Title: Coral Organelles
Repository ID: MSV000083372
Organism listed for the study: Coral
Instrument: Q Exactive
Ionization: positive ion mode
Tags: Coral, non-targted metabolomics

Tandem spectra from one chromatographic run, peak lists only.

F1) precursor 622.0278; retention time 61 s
331.9532 (26)
351.9618 (19)
393.9696 (54)
413.9761 (34)
415.9721 (31)
455.9855 (38)
457.9851 (15)
475.9958 (45)
477.9880 (67)
478.9830 (15)
540.0041 (190)
541.0087 (23)
558.0154 (66)
622.0251 (999)

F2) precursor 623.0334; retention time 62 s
289.9409 (73)
331.9521 (131)
351.9581 (83)
393.9700 (251)
413.9734 (155)
415.9708 (127)
455.9858 (214)
457.9821 (77)
475.9931 (215)
477.9884 (348)
540.0048 (999)
541.0073 (144)
558.0169 (326)
623.0310 (942)

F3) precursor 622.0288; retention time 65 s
289.9438 (14)
331.9537 (21)
351.9606 (14)
393.9714 (40)
413.9763 (24)
415.9723 (21)
455.9875 (35)
457.9864 (9)
475.9941 (36)
477.9900 (72)
540.0071 (163)
541.0098 (19)
558.0176 (54)
622.0307 (999)

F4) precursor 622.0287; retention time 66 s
289.9421 (9)
331.9527 (19)
351.9594 (16)
393.9688 (40)
413.9757 (26)
415.9716 (22)
455.9862 (31)
457.9826 (14)
475.9916 (39)
477.9879 (57)
540.0051 (157)
541.0054 (15)
558.0160 (57)
622.0290 (999)

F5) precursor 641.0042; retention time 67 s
158.9053 (53)
477.9565 (51)
517.9973 (39)
540.0058 (95)
582.0117 (59)
602.0205 (999)
603.0142 (86)
603.0511 (132)
604.0442 (71)

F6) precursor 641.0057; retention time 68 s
167.8593 (44)
299.0125 (39)
310.9927 (44)
351.9410 (46)
415.8843 (42)
448.7839 (38)
449.8524 (38)
498.7931 (49)
538.0050 (76)
562.0073 (41)
602.0272 (999)
603.0247 (332)
619.9572 (45)
637.9758 (41)

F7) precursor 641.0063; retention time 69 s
369.0652 (47)
386.8593 (49)
395.9637 (55)
518.0004 (61)
538.0004 (77)
540.0205 (58)
548.0075 (57)
580.4254 (48)
582.0073 (94)
602.0230 (999)
603.0310 (174)
620.9700 (47)
622.0235 (78)
641.0057 (125)

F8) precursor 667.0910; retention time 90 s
151.9426 (37)
197.0059 (37)
323.1761 (38)
331.9534 (53)
477.9914 (52)
540.0014 (140)
558.0154 (39)
601.8662 (32)
602.0261 (65)
603.0221 (43)
621.9714 (80)
622.0306 (999)
623.0393 (137)
624.0331 (53)

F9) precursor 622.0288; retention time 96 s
289.9434 (12)
331.9526 (19)
351.9591 (16)
393.9699 (41)
413.9760 (23)
415.9714 (24)
455.9865 (35)
457.9842 (13)
475.9934 (42)
477.9883 (64)
540.0056 (167)
541.0094 (21)
558.0165 (51)
622.0289 (999)

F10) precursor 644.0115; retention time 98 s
125.9958 (161)
386.0340 (65)
393.9705 (74)
415.9668 (80)
455.9962 (66)
457.9719 (68)
517.9994 (84)
519.8802 (70)
582.0227 (108)
602.0219 (999)
603.0283 (202)
604.0307 (77)
617.9645 (95)
644.0161 (612)

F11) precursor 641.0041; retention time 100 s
290.0119 (49)
393.9541 (54)
455.9778 (79)
522.0179 (53)
539.0240 (50)
540.0057 (108)
542.0037 (64)
562.0317 (51)
581.8749 (72)
582.0059 (88)
601.9268 (70)
602.0203 (999)
603.0245 (243)
622.0429 (90)

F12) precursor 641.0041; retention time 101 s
187.9663 (50)
287.9532 (49)
392.9229 (42)
518.0052 (90)
520.1181 (44)
540.0057 (114)
562.0137 (63)
582.0077 (76)
601.8958 (51)
602.0231 (999)
603.0323 (114)
604.0175 (57)
619.9601 (69)
639.3641 (84)

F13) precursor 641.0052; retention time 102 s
125.9899 (51)
167.9989 (72)
244.0040 (59)
292.9211 (55)
393.9745 (72)
414.9704 (55)
435.9755 (71)
517.9987 (107)
519.9958 (63)
540.0022 (113)
602.0247 (999)
603.0269 (238)
637.9798 (71)
641.0028 (80)

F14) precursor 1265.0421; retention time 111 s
177.0452 (45)
336.9512 (61)
376.8448 (55)
644.0129 (999)
645.0054 (114)
645.0392 (139)
715.8677 (49)
844.4437 (45)
858.6953 (41)

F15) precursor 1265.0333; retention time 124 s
178.0402 (41)
622.0354 (105)
643.9287 (83)
644.0084 (999)
644.8864 (43)
645.0170 (170)
678.7092 (43)
813.1531 (59)
1144.7133 (55)

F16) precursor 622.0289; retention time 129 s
289.9441 (13)
331.9534 (19)
351.9590 (17)
393.9694 (36)
413.9767 (21)
415.9703 (22)
455.9869 (31)
457.9844 (14)
475.9922 (42)
477.9883 (57)
540.0053 (153)
541.0066 (17)
558.0167 (54)
622.0295 (999)

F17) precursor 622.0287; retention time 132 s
289.9424 (12)
331.9530 (22)
351.9597 (17)
393.9701 (42)
413.9754 (25)
415.9717 (24)
455.9859 (35)
475.9930 (44)
477.9880 (66)
478.9851 (11)
540.0067 (161)
541.0096 (19)
558.0161 (53)
622.0286 (999)

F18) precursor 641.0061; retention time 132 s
424.1970 (40)
455.9843 (73)
490.3192 (39)
562.0083 (60)
582.0152 (72)
602.0206 (999)
603.0160 (187)
604.0191 (39)
637.9967 (62)
639.3668 (41)
639.4021 (41)

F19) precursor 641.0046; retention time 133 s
393.9658 (44)
431.9263 (51)
455.9778 (57)
456.9395 (56)
499.9849 (59)
517.9883 (49)
524.5323 (46)
540.0084 (86)
582.0161 (110)
602.0231 (999)
603.0264 (251)
617.9739 (51)
619.9700 (70)
641.0037 (135)

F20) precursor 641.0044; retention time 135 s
212.9130 (42)
393.9717 (54)
490.9519 (47)
499.9996 (43)
518.0046 (87)
523.5888 (41)
538.9183 (45)
540.0115 (64)
562.0244 (52)
582.0090 (105)
602.0254 (999)
603.0261 (175)
604.0376 (51)
639.3516 (49)

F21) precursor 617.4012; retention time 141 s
268.9876 (199)
331.9540 (183)
351.9568 (162)
393.9716 (347)
413.9779 (237)
415.9809 (243)
455.9861 (341)
475.9919 (260)
477.9969 (348)
540.0026 (999)
558.0228 (757)
600.3793 (540)
601.3880 (194)
617.3993 (476)

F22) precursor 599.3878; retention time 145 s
180.1038 (44)
273.8164 (39)
320.0351 (39)
377.8396 (39)
411.9716 (58)
491.2772 (50)
543.2692 (44)
558.0331 (43)
599.3920 (999)

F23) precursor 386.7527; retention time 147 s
98.0610 (52)
128.0688 (215)
156.1005 (999)
157.1057 (146)
162.0870 (45)
164.1087 (56)
176.1063 (60)
180.1044 (75)
181.1346 (79)
216.0930 (55)
231.1537 (58)
237.1535 (92)
242.1516 (64)
267.1871 (61)

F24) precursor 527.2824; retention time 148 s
122.0913 (64)
296.1068 (66)
356.1891 (58)
357.1703 (72)
358.1764 (70)
442.2327 (999)
443.2284 (370)
524.3217 (61)
527.2817 (991)

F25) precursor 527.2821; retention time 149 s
124.0779 (50)
136.0728 (40)
245.0995 (40)
270.9878 (42)
272.1778 (37)
303.9292 (44)
350.6742 (42)
357.1746 (84)
442.2278 (686)
443.1902 (37)
443.2367 (167)
444.2581 (37)
483.2552 (50)
527.2836 (999)

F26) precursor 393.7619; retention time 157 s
110.0616 (74)
126.0957 (71)
128.0724 (169)
139.0994 (87)
149.0244 (94)
156.1042 (999)
157.1011 (75)
162.0966 (63)
167.1107 (74)
171.1274 (66)
195.1114 (75)
202.1166 (102)
223.1387 (78)
280.9845 (63)

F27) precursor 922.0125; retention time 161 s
363.1117 (19)
547.0437 (24)
577.6464 (37)
595.7195 (19)
597.1736 (19)
622.0322 (62)
631.8651 (20)
677.9774 (27)
705.9893 (24)
724.2355 (21)
790.0044 (31)
919.5674 (105)
922.0059 (999)

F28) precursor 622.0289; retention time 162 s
289.9414 (11)
331.9535 (23)
351.9573 (12)
393.9691 (42)
413.9750 (27)
415.9709 (27)
455.9872 (37)
457.9834 (11)
475.9928 (40)
477.9885 (68)
540.0059 (162)
541.0084 (18)
558.0163 (56)
622.0291 (999)

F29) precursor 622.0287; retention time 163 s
289.9431 (15)
331.9532 (23)
351.9595 (16)
393.9694 (40)
413.9763 (26)
415.9718 (21)
455.9867 (33)
457.9830 (10)
475.9926 (38)
477.9881 (66)
540.0059 (174)
541.0096 (20)
558.0168 (54)
622.0291 (999)

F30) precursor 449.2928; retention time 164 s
112.0802 (132)
128.0703 (167)
136.0760 (157)
138.0961 (96)
156.1010 (999)
170.1213 (121)
176.1071 (100)
190.1237 (174)
195.1134 (181)
235.1570 (96)
249.1605 (114)
378.2309 (114)
440.2837 (117)
447.2934 (102)

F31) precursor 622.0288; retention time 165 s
289.9423 (11)
331.9527 (18)
351.9573 (15)
393.9696 (42)
413.9756 (25)
415.9716 (24)
455.9863 (39)
457.9840 (13)
475.9929 (39)
477.9882 (66)
540.0062 (167)
541.0076 (20)
558.0180 (50)
622.0292 (999)

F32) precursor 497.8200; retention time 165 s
124.0773 (145)
128.0690 (206)
138.0920 (255)
143.0871 (134)
154.0847 (148)
156.1011 (999)
195.1120 (436)
230.1516 (267)
237.1535 (169)
267.1585 (154)
407.2757 (195)
488.8161 (164)
495.2806 (145)
497.8202 (192)

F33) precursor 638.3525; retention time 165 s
309.0021 (18)
419.0164 (21)
468.2315 (21)
539.9811 (29)
540.0130 (27)
553.2964 (385)
554.3032 (113)
555.2936 (21)
601.9275 (25)
602.0209 (187)
603.0255 (69)
635.3638 (18)
636.3773 (35)
638.3522 (999)

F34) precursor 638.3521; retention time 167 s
156.1031 (33)
391.8727 (29)
413.9743 (26)
468.2556 (28)
468.2974 (48)
553.2943 (502)
554.3006 (111)
555.3010 (25)
562.0097 (29)
570.3571 (25)
602.0229 (244)
603.0271 (36)
617.9787 (30)
638.3542 (999)

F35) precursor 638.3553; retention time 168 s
154.0825 (33)
156.1024 (47)
157.1095 (35)
176.1146 (27)
403.1623 (31)
466.4510 (37)
469.2463 (36)
477.9897 (27)
553.3008 (355)
554.3089 (71)
582.0121 (48)
602.0213 (419)
603.0326 (39)
638.3549 (999)

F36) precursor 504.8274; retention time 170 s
98.0615 (164)
112.0735 (113)
128.0690 (200)
154.0871 (108)
156.1008 (999)
157.1102 (125)
162.0926 (92)
195.1120 (183)
223.1485 (131)
237.1602 (84)
265.1570 (98)
281.1832 (120)
397.2362 (84)
495.8269 (101)

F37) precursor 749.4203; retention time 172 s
125.8880 (13)
239.0943 (15)
414.1949 (16)
428.2885 (14)
602.0327 (17)
622.0340 (28)
646.3647 (15)
664.3669 (144)
665.3423 (24)
665.3751 (35)
666.3833 (21)
705.9954 (23)
746.4643 (33)
749.4197 (999)

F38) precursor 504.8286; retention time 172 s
128.0702 (402)
156.0998 (999)
157.1059 (306)
190.1223 (123)
195.1118 (429)
219.1489 (119)
237.1608 (131)
267.1715 (175)
453.2966 (124)
487.3253 (296)
495.8286 (232)
496.3245 (124)
496.8358 (144)
502.8298 (157)

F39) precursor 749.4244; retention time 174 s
99.0989 (23)
330.8531 (19)
599.3108 (16)
602.0224 (32)
664.3063 (21)
664.3668 (168)
665.3632 (48)
704.3868 (16)
705.9767 (33)
723.9568 (17)
746.4630 (31)
747.4293 (24)
747.4741 (19)
749.4229 (999)

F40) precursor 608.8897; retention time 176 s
128.0733 (121)
156.1018 (999)
195.1130 (250)
230.1517 (128)
267.1667 (139)
298.6996 (173)
341.2137 (117)
591.8899 (127)
599.8735 (334)
600.3801 (335)
600.8793 (165)
606.3337 (158)
606.8957 (117)
608.8893 (205)

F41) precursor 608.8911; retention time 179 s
128.0694 (150)
156.1007 (999)
157.1059 (216)
164.1097 (148)
195.1092 (582)
230.1493 (177)
243.1554 (187)
267.1668 (173)
557.3595 (148)
599.8827 (227)
600.3735 (252)
605.8606 (279)
606.3520 (285)
608.8859 (414)

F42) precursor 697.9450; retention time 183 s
156.1019 (256)
195.1150 (288)
323.7039 (201)
489.2995 (156)
622.0462 (187)
680.4303 (278)
681.4184 (160)
688.9421 (196)
689.4302 (473)
689.9470 (316)
690.4415 (287)
695.4490 (192)
696.3986 (170)
697.9504 (999)

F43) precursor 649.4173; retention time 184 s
154.0834 (261)
156.1002 (350)
157.1004 (201)
195.1139 (289)
215.1437 (147)
267.1605 (134)
283.6880 (166)
292.1896 (140)
326.2145 (150)
640.3981 (348)
640.9075 (411)
641.4091 (233)
642.4131 (227)
649.4153 (999)

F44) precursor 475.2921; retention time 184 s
128.0697 (347)
138.0926 (499)
154.0859 (329)
156.1004 (432)
162.0912 (523)
164.1030 (400)
188.1065 (315)
190.1248 (344)
195.1101 (999)
206.1143 (500)
232.1298 (429)
251.1394 (346)
270.1671 (618)
317.1798 (391)

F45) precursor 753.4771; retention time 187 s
156.1042 (160)
159.0663 (136)
702.9634 (104)
719.9957 (159)
736.4547 (86)
737.4561 (129)
744.4213 (94)
744.4777 (147)
744.9543 (170)
744.9945 (128)
745.4824 (163)
745.9753 (111)
751.4407 (289)
753.4742 (999)

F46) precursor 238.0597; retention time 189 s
98.9765 (123)
99.0395 (55)
116.9870 (83)
117.0534 (101)
134.9964 (74)
137.0933 (32)
152.9972 (45)
155.0115 (30)
159.0659 (999)
160.0705 (144)
173.0141 (58)
181.0415 (41)
184.9925 (26)
233.0282 (49)

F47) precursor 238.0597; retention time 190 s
116.9622 (65)
134.9960 (159)
137.0441 (51)
159.0369 (89)
159.0643 (999)
160.0733 (81)
161.0685 (72)
174.9763 (47)
175.0990 (47)
177.0063 (52)
177.1318 (63)
179.0134 (59)
181.0476 (104)
195.0265 (59)

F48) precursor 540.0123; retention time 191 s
98.0636 (404)
128.0679 (326)
131.0846 (456)
136.0779 (308)
138.0904 (440)
156.0998 (756)
162.0878 (281)
164.1047 (473)
195.1104 (999)
255.1554 (323)
268.1643 (508)
323.7030 (280)
336.7145 (300)
379.2333 (358)

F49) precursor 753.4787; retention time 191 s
156.1029 (279)
159.0583 (200)
457.2921 (195)
719.9993 (479)
743.9700 (243)
744.4792 (249)
744.9811 (362)
745.4774 (267)
749.9703 (208)
750.4639 (246)
751.4258 (460)
751.4725 (447)
751.9586 (215)
753.4819 (999)

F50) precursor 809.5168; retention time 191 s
154.0852 (116)
195.1136 (127)
266.1602 (113)
291.1735 (237)
792.5300 (196)
793.5149 (154)
800.0316 (169)
800.5026 (219)
801.0228 (249)
807.0109 (158)
807.4630 (213)
807.5356 (251)
807.9786 (147)
809.5228 (999)

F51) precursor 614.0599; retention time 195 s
98.0613 (245)
112.0755 (362)
128.0722 (232)
156.1012 (999)
164.1059 (329)
176.1074 (249)
190.1186 (295)
195.1143 (594)
323.6996 (314)
325.6990 (254)
327.2069 (227)
608.3926 (228)
608.7194 (292)
614.0583 (329)

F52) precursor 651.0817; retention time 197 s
128.0699 (396)
156.1009 (579)
190.1240 (239)
195.1114 (999)
196.1186 (245)
323.7005 (300)
639.3910 (239)
640.9043 (285)
641.4011 (248)
645.0787 (382)
645.7382 (287)
648.8994 (287)
649.4091 (298)
651.0778 (504)

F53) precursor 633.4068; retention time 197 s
112.0727 (165)
128.0718 (304)
156.1019 (999)
164.1058 (311)
195.1102 (522)
255.1592 (167)
268.1647 (190)
348.7232 (121)
378.2381 (146)
625.3827 (179)
627.0702 (254)
631.0551 (166)
631.3784 (237)
633.4126 (202)

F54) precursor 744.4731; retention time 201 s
156.1028 (999)
195.1140 (670)
255.1619 (265)
736.1285 (252)
737.4614 (378)
738.1276 (267)
738.4673 (423)
739.1307 (240)
741.4590 (319)
741.4894 (254)
742.4561 (570)
742.7918 (532)
742.9636 (395)
744.4634 (852)

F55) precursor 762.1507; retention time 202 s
156.1010 (538)
195.1115 (318)
751.4728 (278)
751.9730 (467)
752.9789 (243)
756.1442 (558)
756.4855 (447)
756.8126 (268)
757.4823 (307)
758.4720 (240)
759.4855 (392)
759.9782 (486)
760.4767 (710)
762.1576 (999)

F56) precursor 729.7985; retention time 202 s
112.0766 (250)
156.1030 (388)
195.1076 (370)
718.4550 (264)
722.9601 (350)
723.4544 (865)
723.7945 (425)
724.1395 (368)
724.4499 (290)
725.4451 (221)
726.4602 (479)
726.9308 (269)
727.4565 (405)
729.8094 (999)

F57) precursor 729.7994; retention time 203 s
156.1017 (283)
195.1107 (709)
268.1660 (222)
718.4548 (202)
722.9524 (472)
723.4581 (686)
723.7951 (414)
724.1293 (344)
724.4658 (243)
725.8161 (238)
726.4630 (270)
726.7883 (217)
727.4532 (324)
729.8018 (999)

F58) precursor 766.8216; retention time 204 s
154.0880 (189)
195.1111 (330)
757.9776 (225)
758.8082 (194)
758.9727 (241)
760.4786 (316)
760.8115 (492)
761.1566 (201)
761.4845 (295)
762.5027 (190)
763.4839 (397)
764.1419 (213)
764.4776 (372)
766.8232 (999)

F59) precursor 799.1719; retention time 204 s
156.1030 (256)
195.1112 (169)
790.8311 (195)
792.8367 (221)
793.1761 (245)
793.5002 (272)
793.8470 (118)
795.5240 (202)
795.8278 (166)
796.4933 (220)
796.8241 (145)
797.4858 (187)
797.5248 (151)
799.1746 (999)

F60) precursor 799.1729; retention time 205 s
156.1015 (428)
195.1126 (282)
787.8318 (161)
793.2061 (169)
793.5040 (378)
793.8360 (236)
794.4930 (215)
795.8353 (169)
796.1741 (149)
796.4918 (152)
796.8424 (158)
797.1799 (189)
797.5170 (224)
799.1747 (999)

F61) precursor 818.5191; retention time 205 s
156.1015 (354)
807.0123 (315)
807.5083 (384)
812.1760 (323)
812.5229 (302)
815.5060 (591)
815.8488 (594)
816.0228 (655)
816.1698 (353)
816.5164 (915)
816.8360 (300)
816.8657 (292)
817.0005 (328)
818.5275 (999)

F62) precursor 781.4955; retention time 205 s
156.1026 (558)
195.1171 (392)
774.1593 (408)
775.1628 (807)
775.5049 (572)
775.8177 (311)
776.1617 (382)
777.8297 (331)
778.4780 (999)
778.9426 (365)
779.1437 (534)
779.4699 (969)
779.8447 (698)
779.9445 (419)

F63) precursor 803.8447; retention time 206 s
156.1058 (170)
795.5158 (177)
797.4979 (244)
797.8455 (401)
798.1682 (225)
798.5219 (328)
798.8509 (174)
799.8370 (280)
800.1732 (181)
800.4957 (326)
800.8389 (219)
801.5115 (354)
801.8571 (171)
803.8437 (999)

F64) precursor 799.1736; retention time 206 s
124.0783 (150)
156.1038 (195)
195.1097 (175)
785.9702 (148)
791.1757 (146)
792.8410 (152)
793.1724 (276)
793.4938 (529)
793.8409 (307)
795.5205 (256)
795.8369 (239)
796.5059 (369)
797.4908 (220)
799.1732 (999)

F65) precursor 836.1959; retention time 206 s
156.1027 (273)
827.5123 (164)
829.5330 (157)
829.8693 (167)
830.2007 (172)
830.5240 (214)
830.8592 (166)
831.8524 (209)
832.5272 (242)
832.8690 (179)
833.4880 (166)
833.8665 (159)
834.5053 (312)
836.2005 (999)

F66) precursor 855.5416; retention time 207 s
847.8559 (185)
848.0356 (210)
849.5420 (455)
851.2169 (196)
851.5591 (339)
851.8702 (171)
852.0370 (185)
852.5497 (245)
852.8716 (297)
853.2036 (253)
853.5345 (393)
853.8713 (262)
854.0186 (238)
855.5455 (999)

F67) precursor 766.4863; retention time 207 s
156.1001 (339)
195.1147 (345)
758.4738 (286)
758.9881 (332)
760.4899 (411)
760.7925 (223)
760.8296 (211)
761.8264 (197)
762.1488 (278)
763.4752 (280)
764.1624 (193)
764.4922 (435)
764.7971 (248)
766.4914 (999)

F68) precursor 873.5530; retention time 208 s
156.1022 (236)
863.5344 (346)
866.5333 (223)
866.8781 (298)
867.2032 (272)
867.5386 (399)
868.5578 (271)
869.2198 (208)
870.0280 (247)
871.0515 (737)
871.2051 (302)
871.5445 (634)
872.0490 (808)
873.5534 (999)

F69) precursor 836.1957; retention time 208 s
156.1034 (172)
195.1116 (153)
806.1716 (147)
826.8730 (167)
827.8614 (135)
829.5132 (141)
829.8512 (212)
830.1782 (256)
830.5364 (319)
832.1895 (204)
832.5389 (370)
833.5176 (298)
834.5211 (529)
836.2034 (999)

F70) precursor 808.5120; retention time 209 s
195.1119 (323)
799.0112 (270)
802.5247 (523)
802.8691 (313)
803.5146 (311)
804.5156 (276)
804.8509 (282)
805.1774 (395)
805.5038 (524)
805.8318 (397)
806.1501 (353)
806.5027 (509)
807.0052 (304)
808.5094 (999)

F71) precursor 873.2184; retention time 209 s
862.5490 (368)
863.0503 (417)
863.5447 (470)
865.1940 (427)
867.5419 (737)
867.9034 (433)
869.2079 (403)
869.5637 (398)
869.8755 (360)
870.5206 (498)
870.8686 (385)
871.0337 (999)
871.2129 (401)
871.5407 (801)

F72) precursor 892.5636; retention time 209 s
156.1026 (244)
881.2274 (221)
886.2200 (286)
886.5695 (356)
887.5612 (194)
888.8951 (283)
889.5387 (327)
889.8874 (290)
890.0633 (228)
890.2311 (387)
890.5477 (546)
890.8920 (433)
891.0511 (217)
892.5656 (999)

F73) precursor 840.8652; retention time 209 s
834.0202 (221)
834.5364 (232)
834.8654 (278)
835.2078 (165)
835.5360 (409)
835.8731 (205)
836.5270 (205)
836.8647 (160)
837.5266 (231)
838.5162 (320)
838.8754 (186)
839.0178 (158)
839.1920 (177)
840.8677 (999)

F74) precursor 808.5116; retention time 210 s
156.1022 (365)
195.1090 (272)
800.4888 (206)
802.5189 (275)
803.1655 (221)
804.1652 (227)
804.5028 (255)
805.0125 (221)
805.1923 (216)
805.5065 (319)
805.8198 (203)
806.5129 (315)
807.0043 (223)
808.5125 (999)

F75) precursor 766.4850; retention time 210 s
156.1014 (446)
195.1112 (307)
757.1445 (263)
758.9796 (420)
759.4816 (428)
760.4808 (371)
761.1468 (339)
761.4912 (271)
762.4675 (402)
762.8088 (304)
763.1438 (286)
763.9828 (305)
764.4733 (371)
766.4810 (999)

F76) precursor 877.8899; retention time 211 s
156.0998 (242)
871.8829 (301)
872.2334 (254)
872.5499 (318)
873.2317 (317)
873.5565 (350)
874.2372 (289)
874.5406 (308)
874.8907 (236)
875.0360 (378)
875.2218 (286)
875.5474 (542)
876.2177 (409)
877.8910 (999)

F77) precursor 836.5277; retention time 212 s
156.1014 (254)
829.1810 (247)
830.1976 (240)
830.5109 (232)
831.1941 (253)
831.5212 (237)
832.5172 (310)
832.7715 (240)
833.0216 (265)
833.5202 (403)
833.8576 (231)
834.5303 (579)
834.8668 (309)
836.5250 (999)

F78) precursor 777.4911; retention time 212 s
156.1014 (582)
195.1126 (740)
770.4828 (363)
772.4853 (370)
772.9947 (470)
773.2421 (435)
773.4874 (426)
774.4848 (624)
774.8295 (419)
774.9882 (490)
775.1577 (662)
775.4863 (979)
775.8300 (695)
777.4972 (999)

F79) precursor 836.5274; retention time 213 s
195.1102 (192)
828.5271 (191)
830.1964 (251)
830.5209 (452)
830.8564 (302)
832.0359 (221)
832.5275 (298)
832.7778 (275)
833.0224 (390)
833.5300 (261)
834.5269 (421)
834.8616 (435)
835.0166 (231)
836.5319 (999)

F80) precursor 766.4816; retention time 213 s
156.1042 (488)
195.1118 (570)
755.1432 (494)
759.4679 (504)
760.4842 (611)
760.8116 (894)
761.1501 (999)
761.4807 (802)
761.7261 (608)
761.8204 (495)
762.4841 (745)
762.9836 (455)
763.4830 (686)
764.9744 (764)

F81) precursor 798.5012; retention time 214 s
195.1130 (529)
770.4703 (265)
792.5010 (310)
793.0007 (439)
793.1613 (500)
793.2585 (328)
793.5030 (813)
793.8401 (482)
794.5095 (572)
795.0055 (310)
795.5048 (323)
796.4975 (330)
796.7556 (275)
798.5043 (999)

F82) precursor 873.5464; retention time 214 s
867.1949 (296)
867.2996 (268)
867.5535 (370)
867.8859 (325)
869.8858 (242)
870.0551 (219)
870.5521 (320)
870.7999 (394)
871.0570 (369)
871.3040 (234)
871.5568 (568)
871.8096 (298)
871.9036 (208)
873.5495 (999)

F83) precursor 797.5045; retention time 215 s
156.1030 (295)
195.1113 (609)
793.0015 (300)
793.5037 (553)
793.8342 (381)
793.9928 (293)
794.1619 (280)
794.2524 (345)
794.4958 (463)
795.0055 (514)
795.1681 (294)
795.2652 (309)
795.5032 (295)
797.5045 (999)

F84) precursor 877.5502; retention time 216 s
867.5406 (208)
867.8816 (227)
871.5580 (240)
872.2220 (267)
872.5530 (216)
873.2205 (229)
873.5537 (467)
873.8847 (297)
874.0576 (248)
874.3079 (235)
874.5521 (358)
874.8096 (213)
875.5496 (225)
877.5561 (999)

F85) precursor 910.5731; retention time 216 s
903.5705 (239)
904.0656 (276)
904.5702 (664)
904.8939 (373)
905.5753 (394)
906.5724 (383)
907.5751 (238)
907.8242 (236)
908.0751 (249)
908.3258 (371)
908.5748 (605)
908.8138 (448)
908.9093 (486)
910.5751 (999)

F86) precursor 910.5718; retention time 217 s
903.5795 (243)
904.5652 (416)
905.2400 (252)
905.5830 (340)
906.5734 (265)
906.8185 (260)
907.5788 (340)
907.8174 (353)
908.0753 (370)
908.3223 (461)
908.5780 (712)
908.8338 (873)
908.8895 (364)
910.5746 (999)

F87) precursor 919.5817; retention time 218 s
913.5710 (296)
915.0914 (239)
915.2455 (251)
915.3267 (236)
915.5865 (578)
915.8423 (334)
915.9185 (300)
916.0875 (411)
916.5834 (653)
916.8346 (387)
916.9037 (236)
917.5745 (421)
918.0618 (289)
919.5803 (999)

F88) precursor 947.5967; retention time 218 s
939.5964 (182)
941.5925 (230)
942.5961 (220)
942.8480 (212)
943.5978 (347)
943.8513 (224)
944.0972 (293)
944.3593 (250)
944.5958 (368)
945.5936 (447)
945.8751 (206)
945.9263 (243)
946.0927 (200)
947.5988 (999)

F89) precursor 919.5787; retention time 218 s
914.5854 (286)
915.0757 (264)
915.2425 (262)
915.5731 (521)
915.8455 (468)
915.9077 (356)
916.0825 (461)
916.3240 (244)
916.5825 (569)
916.8369 (334)
917.5732 (460)
917.8440 (271)
917.9100 (255)
919.5829 (999)

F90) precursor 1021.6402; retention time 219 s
1012.6392 (185)
1015.6436 (233)
1016.6396 (229)
1017.6322 (543)
1017.9124 (193)
1018.1406 (392)
1018.3079 (169)
1018.4043 (205)
1018.6351 (395)
1019.1447 (236)
1019.6464 (526)
1019.9018 (230)
1019.9755 (264)
1021.6506 (999)

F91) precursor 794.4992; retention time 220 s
98.0622 (476)
128.0720 (301)
195.1132 (512)
787.8370 (305)
788.4982 (422)
789.4854 (382)
789.7477 (371)
790.0011 (364)
790.2460 (336)
790.4934 (377)
791.5005 (344)
792.4901 (421)
792.9948 (435)
794.5030 (999)
